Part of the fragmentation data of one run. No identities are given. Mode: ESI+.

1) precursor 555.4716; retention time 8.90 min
- (199.0270;4)
- (264.3230;6)
- (275.1717;6)
- (283.2173;3)
- (301.2452;6)
- (319.1577;6)
- (335.1725;4)
- (367.1788;3)
- (370.2462;3)
- (373.3092;5)
- (377.2840;9)
- (395.2502;3)
- (404.2201;5)
- (412.8213;4)
- (413.9355;4)
- (435.1715;3)
- (443.4387;3)
- (497.3251;7)
- (509.4289;9)
- (519.4623;23)
- (523.2810;7)
- (525.0967;6)
- (526.4843;6)
- (536.5058;13)
- (537.3689;100)
- (538.2730;74)
- (541.1902;4)
- (546.9320;8)

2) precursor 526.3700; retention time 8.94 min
- (104.1067;42)
- (105.1100;13)
- (184.0731;100)
- (185.0768;36)
- (186.0774;24)
- (508.3657;11)
- (526.3769;30)

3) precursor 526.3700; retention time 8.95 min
- (183.9894;45)
- (184.9979;14)
- (185.9898;9)
- (506.4188;5)
- (507.3208;70)
- (508.2889;100)

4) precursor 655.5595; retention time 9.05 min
- (99.8650;5)
- (103.0520;6)
- (104.1069;43)
- (128.8624;6)
- (132.8322;5)
- (184.0728;76)
- (220.1532;6)
- (274.2649;6)
- (276.1189;6)
- (287.8923;6)
- (299.9691;7)
- (375.1840;9)
- (439.0508;6)
- (506.3580;17)
- (524.3710;100)
- (533.4377;7)
- (539.8459;6)
- (577.8998;6)

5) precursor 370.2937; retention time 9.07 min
- (81.1101;8)
- (123.0324;100)
- (154.0776;45)
- (189.1952;3)
- (199.0473;34)
- (203.2226;3)
- (217.2627;9)
- (258.3002;3)
- (288.3173;3)
- (311.3615;13)
- (339.3455;5)
- (352.3125;5)

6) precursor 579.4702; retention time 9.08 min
- (171.0455;3)
- (185.0566;11)
- (263.1723;3)
- (377.2920;29)
- (391.3653;11)
- (407.3864;4)
- (525.5031;3)
- (542.4350;3)
- (543.4152;14)
- (560.4382;15)
- (561.4105;100)

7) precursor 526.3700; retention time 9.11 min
- (104.1067;41)
- (105.1099;12)
- (184.0730;100)
- (185.0766;37)
- (186.0774;26)
- (508.3661;12)
- (526.3769;33)

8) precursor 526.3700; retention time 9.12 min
- (184.0338;23)
- (185.0510;10)
- (186.0277;7)
- (506.3450;3)
- (507.3414;16)
- (508.3404;100)

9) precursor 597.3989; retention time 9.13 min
- (219.0921;100)
- (524.0056;3)
- (579.4496;12)
- (580.2721;8)
- (597.3941;13)

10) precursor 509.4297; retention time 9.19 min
- (154.0986;22)
- (356.1888;100)
- (357.3134;3)
- (478.3451;22)
- (491.2372;7)

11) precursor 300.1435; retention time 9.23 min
- (84.1111;7)
- (89.0562;12)
- (98.0692;9)
- (106.9629;13)
- (149.0094;3)
- (154.1986;12)
- (176.1640;9)
- (187.1828;9)
- (218.2331;8)
- (229.0277;5)
- (232.1887;9)
- (235.2011;5)
- (239.2161;9)
- (240.0808;9)
- (240.7396;31)
- (242.2188;5)
- (243.2732;5)
- (258.0683;17)
- (264.2215;43)
- (282.2701;40)
- (283.1766;100)

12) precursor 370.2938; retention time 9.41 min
- (97.9779;10)
- (123.0466;100)
- (135.1467;4)
- (136.1108;4)
- (147.1656;5)
- (154.0495;45)
- (161.0971;9)
- (163.1597;3)
- (189.1663;3)
- (199.0586;21)
- (204.1237;4)
- (205.1009;4)
- (217.1933;15)
- (229.1636;3)
- (243.2871;13)
- (257.1970;9)
- (259.3026;6)
- (273.3109;8)
- (311.3025;20)
- (339.2408;13)
- (370.2977;78)

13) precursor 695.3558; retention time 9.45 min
- (127.1503;7)
- (184.0488;7)
- (199.1600;7)
- (308.9073;11)
- (325.1201;5)
- (327.0743;6)
- (373.1819;5)
- (414.2724;5)
- (435.2029;5)
- (453.2280;20)
- (471.2362;8)
- (552.4939;8)
- (573.3294;11)
- (575.3218;7)
- (578.6800;5)
- (597.4030;28)
- (601.0101;9)
- (613.3892;5)
- (620.7844;9)
- (635.3726;14)
- (636.4557;11)
- (637.3380;100)
- (639.4625;17)
- (649.3290;8)
- (663.7256;6)
- (676.5515;22)
- (677.5100;33)
- (678.5771;5)

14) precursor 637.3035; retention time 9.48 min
- (200.1998;6)
- (337.1003;11)
- (363.1373;3)
- (393.0688;33)
- (413.0535;4)
- (469.1423;7)
- (525.1749;12)
- (581.1962;100)

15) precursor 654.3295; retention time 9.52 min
- (99.0258;3)
- (164.9198;3)
- (329.0970;9)
- (330.0996;7)
- (369.1815;4)
- (370.1847;5)
- (409.0620;9)
- (410.0655;8)
- (541.1564;14)
- (542.1597;43)
- (597.2186;14)
- (598.2217;100)
- (637.3034;21)

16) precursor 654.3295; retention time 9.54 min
- (369.1121;29)
- (370.0987;37)
- (447.0766;7)
- (448.0878;9)
- (542.0645;9)
- (597.1956;16)
- (598.1555;86)
- (637.1968;100)

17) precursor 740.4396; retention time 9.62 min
- (181.0262;7)
- (184.0730;16)
- (369.1823;100)
- (447.1685;33)
- (618.2484;3)
- (620.4924;3)
- (621.3076;6)
- (653.3464;5)
- (680.4202;5)

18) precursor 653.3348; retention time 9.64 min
- (181.0258;22)
- (267.1506;3)
- (369.1820;100)
- (447.1691;33)
- (541.1603;3)
- (597.2740;8)
- (621.3093;8)
- (653.3345;16)

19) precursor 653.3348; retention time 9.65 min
- (369.1222;100)
- (447.1250;27)
- (597.1357;21)

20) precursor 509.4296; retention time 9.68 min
- (104.0697;4)
- (124.9327;4)
- (154.0284;28)
- (180.9563;10)
- (184.0733;3)
- (239.9666;12)
- (356.1940;100)
- (449.2274;3)
- (478.2979;27)
- (491.2898;4)

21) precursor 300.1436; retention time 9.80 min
- (86.0587;11)
- (106.0668;6)
- (107.9335;18)
- (172.2103;7)
- (185.7959;6)
- (198.9838;36)
- (199.8852;7)
- (213.0218;6)
- (216.2498;7)
- (228.2403;7)
- (232.0461;7)
- (239.2867;7)
- (242.0468;23)
- (254.0965;19)
- (257.0290;11)
- (258.9740;8)
- (263.9632;37)
- (265.2588;22)
- (283.3108;100)

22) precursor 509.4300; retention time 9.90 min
- (123.0847;4)
- (154.0342;25)
- (356.1727;100)
- (357.2790;8)
- (478.2436;31)
- (490.7135;4)
- (491.4198;5)

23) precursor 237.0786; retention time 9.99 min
- (81.0345;3)
- (87.1239;4)
- (104.0434;100)
- (105.0478;32)
- (121.0988;4)
- (122.0332;16)
- (122.9822;29)
- (125.1655;3)
- (140.0458;8)
- (163.1312;22)
- (164.8027;4)
- (171.0598;12)
- (179.2079;15)
- (180.0926;41)
- (191.1810;15)
- (193.2196;8)
- (196.0473;3)
- (201.0849;16)
- (205.2036;6)
- (209.2141;4)
- (218.1727;4)
- (219.0782;93)

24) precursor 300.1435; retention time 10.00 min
- (72.0812;10)
- (95.1028;15)
- (145.0467;13)
- (149.0931;11)
- (152.1983;11)
- (179.1284;13)
- (180.9279;13)
- (185.1363;20)
- (200.1856;68)
- (214.7917;19)
- (216.0237;29)
- (229.1476;48)
- (241.2027;10)
- (242.0483;25)
- (242.8280;12)
- (254.2658;32)
- (258.0700;29)
- (265.2917;23)
- (268.2342;8)
- (272.3013;18)
- (279.9993;28)
- (282.3403;94)
- (283.1939;100)

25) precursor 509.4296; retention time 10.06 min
- (123.0413;5)
- (154.0784;22)
- (167.9928;5)
- (356.2350;100)
- (357.3199;5)
- (449.1873;20)
- (478.3115;30)
- (491.3385;8)

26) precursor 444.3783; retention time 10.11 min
- (117.9269;6)
- (191.1726;8)
- (200.1686;8)
- (259.2349;8)
- (267.2424;8)
- (300.1186;14)
- (311.3098;23)
- (327.1365;12)
- (333.4016;9)
- (341.0787;100)
- (342.1085;33)
- (348.3730;28)
- (355.1155;12)
- (357.0928;35)
- (358.7101;12)
- (371.3489;16)
- (375.0614;8)
- (375.8680;7)
- (384.2544;16)
- (386.2031;12)
- (387.2616;10)
- (389.1786;13)
- (400.8692;7)
- (408.6794;18)
- (412.4929;8)
- (429.2185;11)
- (433.4016;8)
- (436.0016;21)

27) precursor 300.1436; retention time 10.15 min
- (81.1099;10)
- (82.0961;5)
- (114.0547;20)
- (143.9262;7)
- (154.1441;12)
- (158.9968;43)
- (160.1941;24)
- (174.0396;4)
- (175.0974;14)
- (182.9955;7)
- (188.0880;6)
- (199.2019;27)
- (200.0765;51)
- (202.1093;10)
- (211.0448;14)
- (214.9492;22)
- (227.2619;8)
- (240.2867;10)
- (242.0487;18)
- (246.2807;16)
- (254.2720;10)
- (264.1770;11)
- (272.2806;10)
- (282.2819;95)
- (283.2224;100)

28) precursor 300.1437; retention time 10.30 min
- (84.1091;18)
- (122.9244;45)
- (131.9358;55)
- (154.1737;52)
- (155.9199;29)
- (160.1844;19)
- (173.1363;17)
- (188.0798;13)
- (199.0333;24)
- (215.9152;12)
- (231.2127;35)
- (232.1765;24)
- (240.1544;66)
- (240.9905;14)
- (242.0643;15)
- (245.1460;16)
- (256.2448;22)
- (264.0477;22)
- (265.2159;91)
- (268.1646;45)
- (283.1346;100)

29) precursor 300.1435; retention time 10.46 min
- (67.0864;12)
- (106.0888;23)
- (122.9634;7)
- (125.0377;23)
- (143.1155;16)
- (181.1859;28)
- (193.2294;6)
- (200.1228;32)
- (203.0170;8)
- (228.2060;11)
- (242.1236;36)
- (243.0103;14)
- (244.0635;5)
- (246.2076;4)
- (254.2344;35)
- (259.0450;21)
- (272.2672;14)
- (277.1970;16)
- (281.2256;9)
- (282.1911;100)
- (283.1117;51)

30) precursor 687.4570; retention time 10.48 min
- (313.2249;7)
- (419.2526;53)
- (420.2619;5)
- (533.3359;33)
- (537.3979;3)
- (581.4384;17)
- (595.3950;47)
- (611.4886;20)
- (629.4067;100)
- (669.4876;15)

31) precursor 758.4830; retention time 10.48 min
- (164.9198;19)
- (184.0730;100)
- (209.9497;4)
- (267.9792;4)
- (281.0504;12)
- (313.8171;5)
- (330.3466;5)
- (341.0165;7)
- (391.9182;5)
- (421.9136;5)
- (447.0599;6)
- (447.4850;5)
- (479.2888;5)
- (528.4972;5)
- (544.9542;5)
- (575.4248;22)
- (699.4267;6)
- (699.9142;20)
- (736.0450;5)
- (758.4910;23)

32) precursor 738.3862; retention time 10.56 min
- (184.0789;13)
- (229.0726;4)
- (302.1057;15)
- (385.1000;4)
- (418.4966;4)
- (520.3747;7)
- (548.2135;100)
- (598.0674;4)
- (618.3368;6)
- (619.3041;11)
- (623.4104;4)
- (626.0803;4)
- (640.2906;12)
- (646.1831;5)
- (651.0972;6)
- (677.7978;6)
- (678.5090;11)
- (679.5079;5)
- (680.2983;22)
- (681.0618;4)
- (701.1194;4)
- (703.3868;4)
- (706.4822;9)
- (707.5323;6)
- (710.6041;5)
- (719.3536;4)
- (720.4501;21)
- (721.3275;19)

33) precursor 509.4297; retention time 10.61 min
- (154.0370;24)
- (356.2466;100)
- (478.3592;29)
- (479.4014;3)
- (491.3920;5)

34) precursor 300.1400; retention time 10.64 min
- (120.0060;13)
- (137.1554;4)
- (155.9608;5)
- (167.9018;22)
- (173.9988;8)
- (197.9034;6)
- (199.2009;5)
- (204.8258;4)
- (240.0954;4)
- (240.9086;4)
- (269.9503;7)
- (282.1491;100)

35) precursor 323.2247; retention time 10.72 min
- (84.0769;7)
- (107.0608;7)
- (109.1170;20)
- (111.0865;9)
- (123.1250;41)
- (136.1808;10)
- (137.0252;14)
- (149.1087;8)
- (168.0738;24)
- (182.1810;11)
- (191.0044;6)
- (197.1729;12)
- (210.0813;9)
- (217.1651;29)
- (224.1934;23)
- (225.0916;14)
- (229.2209;17)
- (252.2708;20)
- (255.9120;6)
- (259.1838;16)
- (261.2668;17)
- (263.2479;21)
- (279.2206;14)
- (281.0927;100)
- (282.2383;9)
- (283.0161;14)
- (291.2909;9)
- (304.3256;20)

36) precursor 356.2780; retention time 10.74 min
- (123.1227;100)
- (140.0205;40)
- (154.1696;30)
- (156.0397;5)
- (185.0753;11)
- (199.1254;4)
- (216.9998;7)
- (239.0757;5)
- (254.2091;4)
- (297.2783;4)
- (300.1437;3)
- (311.3068;11)
- (325.3358;16)
- (338.0795;10)
- (339.2606;7)
- (340.3540;4)
- (356.2811;56)

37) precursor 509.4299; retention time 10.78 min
- (123.1182;4)
- (154.0913;29)
- (356.2970;100)
- (357.2621;4)
- (449.3354;4)
- (478.2920;29)
- (491.4844;4)

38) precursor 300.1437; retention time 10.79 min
- (106.1204;12)
- (134.1223;25)
- (137.0515;9)
- (167.9741;47)
- (183.2129;7)
- (189.1961;7)
- (200.0910;18)
- (215.2118;20)
- (217.9647;8)
- (226.1943;22)
- (246.1469;16)
- (259.0768;50)
- (272.2377;16)
- (282.2513;16)
- (283.2449;100)

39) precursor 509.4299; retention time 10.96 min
- (123.0933;4)
- (154.0293;28)
- (356.2025;100)
- (357.3031;3)
- (478.3749;28)
- (491.2437;6)

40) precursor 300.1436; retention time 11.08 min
- (139.0733;10)
- (185.2207;7)
- (192.1531;19)
- (198.9537;33)
- (200.1400;28)
- (227.2168;6)
- (240.2706;34)
- (241.0942;13)
- (243.1239;27)
- (246.2672;9)
- (264.1740;22)
- (282.2910;50)
- (283.2658;100)

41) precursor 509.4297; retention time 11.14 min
- (123.0610;3)
- (154.0617;35)
- (356.2458;100)
- (357.2454;7)
- (449.3518;4)
- (478.3291;36)
- (491.3764;7)

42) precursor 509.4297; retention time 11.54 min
- (154.0959;26)
- (356.2414;100)
- (357.2519;4)
- (478.3083;28)
- (479.3436;4)
- (491.3427;7)

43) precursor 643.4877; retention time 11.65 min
- (184.0308;17)
- (205.1465;8)
- (215.0935;16)
- (285.0032;13)
- (339.1287;33)
- (341.1695;21)
- (363.3130;8)
- (376.9557;8)
- (429.1470;12)
- (508.3464;9)
- (513.4312;14)
- (528.0550;16)
- (549.1716;18)
- (557.2355;8)
- (558.4005;18)
- (561.2385;28)
- (562.2616;11)
- (569.3482;8)
- (570.1350;13)
- (581.6924;8)
- (583.2463;66)
- (584.0531;24)
- (585.3885;37)
- (586.0155;11)
- (598.8701;19)
- (613.1646;21)
- (625.3871;79)
- (626.3630;100)

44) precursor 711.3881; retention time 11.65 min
- (123.0119;5)
- (132.0326;5)
- (137.9905;5)
- (184.0727;9)
- (186.0768;5)
- (283.1085;37)
- (335.6562;5)
- (339.1714;17)
- (367.7559;5)
- (369.1825;17)
- (370.0888;6)
- (381.1418;6)
- (381.7226;7)
- (391.0430;6)
- (438.6509;6)
- (454.2914;19)
- (457.2325;10)
- (458.2364;16)
- (558.9552;6)
- (596.0630;5)
- (597.2725;38)
- (626.4205;100)
- (627.4235;7)
- (653.3333;69)

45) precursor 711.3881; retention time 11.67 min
- (454.2995;4)
- (626.3898;10)
- (653.2787;100)

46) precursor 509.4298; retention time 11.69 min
- (154.0941;20)
- (356.2615;80)
- (357.3372;3)
- (478.3822;24)
- (491.4157;4)
- (509.4223;100)

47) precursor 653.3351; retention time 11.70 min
- (227.0467;3)
- (229.0986;3)
- (281.1299;4)
- (283.1089;13)
- (297.1245;2)
- (311.1403;8)
- (313.1197;3)
- (337.1925;6)
- (339.1712;3)
- (367.2026;8)
- (369.1821;2)
- (447.1695;3)
- (541.2114;10)
- (597.2732;55)
- (653.3354;100)

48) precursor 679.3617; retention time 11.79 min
- (253.0124;5)
- (256.0806;10)
- (315.0907;3)
- (334.2818;5)
- (338.6546;3)
- (345.1440;4)
- (353.1589;7)
- (456.2845;3)
- (537.4551;4)
- (540.5679;4)
- (563.3225;5)
- (576.6620;4)
- (587.4213;3)
- (591.5781;3)
- (593.8532;4)
- (594.5052;8)
- (597.3077;5)
- (607.5434;4)
- (619.3906;100)
- (620.4768;23)
- (621.4129;59)
- (660.2801;15)
- (661.3912;25)
- (662.5089;80)
- (674.0509;4)

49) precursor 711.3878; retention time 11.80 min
- (591.3733;4)
- (623.3386;9)
- (624.2821;8)
- (625.4387;19)
- (626.4335;40)
- (627.1570;6)
- (628.6553;4)
- (651.5088;3)
- (653.3873;100)
- (654.3081;5)
- (656.9388;4)
- (667.2574;3)
- (674.4115;4)
- (675.4316;3)
- (693.8181;4)

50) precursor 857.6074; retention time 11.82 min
- (200.0175;11)
- (336.2903;22)
- (485.4321;10)
- (521.3583;36)
- (579.1078;10)
- (614.6243;13)
- (643.2982;38)
- (717.4153;19)
- (721.6206;13)
- (727.4528;34)
- (731.3441;26)
- (739.7007;38)
- (741.4526;39)
- (759.6339;18)
- (772.4012;51)
- (775.5334;40)
- (778.5804;24)
- (795.0608;42)
- (797.4485;32)
- (799.3364;100)
- (800.2865;15)
- (801.5688;30)
- (816.8622;15)
- (821.5073;30)
- (827.2343;19)
- (830.5353;30)
- (835.7179;11)
- (839.4627;63)

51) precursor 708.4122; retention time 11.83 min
- (184.0742;9)
- (271.2068;5)
- (279.1148;6)
- (329.7528;3)
- (335.1763;7)
- (350.9044;4)
- (433.1531;5)
- (509.1822;34)
- (565.2411;11)
- (621.3098;100)

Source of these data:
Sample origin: Homo sapiens
Instrument: LTQ Velos ETD
Study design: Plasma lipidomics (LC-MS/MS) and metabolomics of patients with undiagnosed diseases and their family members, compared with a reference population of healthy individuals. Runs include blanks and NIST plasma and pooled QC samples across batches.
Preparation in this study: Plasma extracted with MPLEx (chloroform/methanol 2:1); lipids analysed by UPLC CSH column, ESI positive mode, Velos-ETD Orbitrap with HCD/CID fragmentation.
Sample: method: LC-MS/MS lipidomics, positive mode; clinical group: undiagnosed disease network participant (proband or relative); material: blood plasma
Data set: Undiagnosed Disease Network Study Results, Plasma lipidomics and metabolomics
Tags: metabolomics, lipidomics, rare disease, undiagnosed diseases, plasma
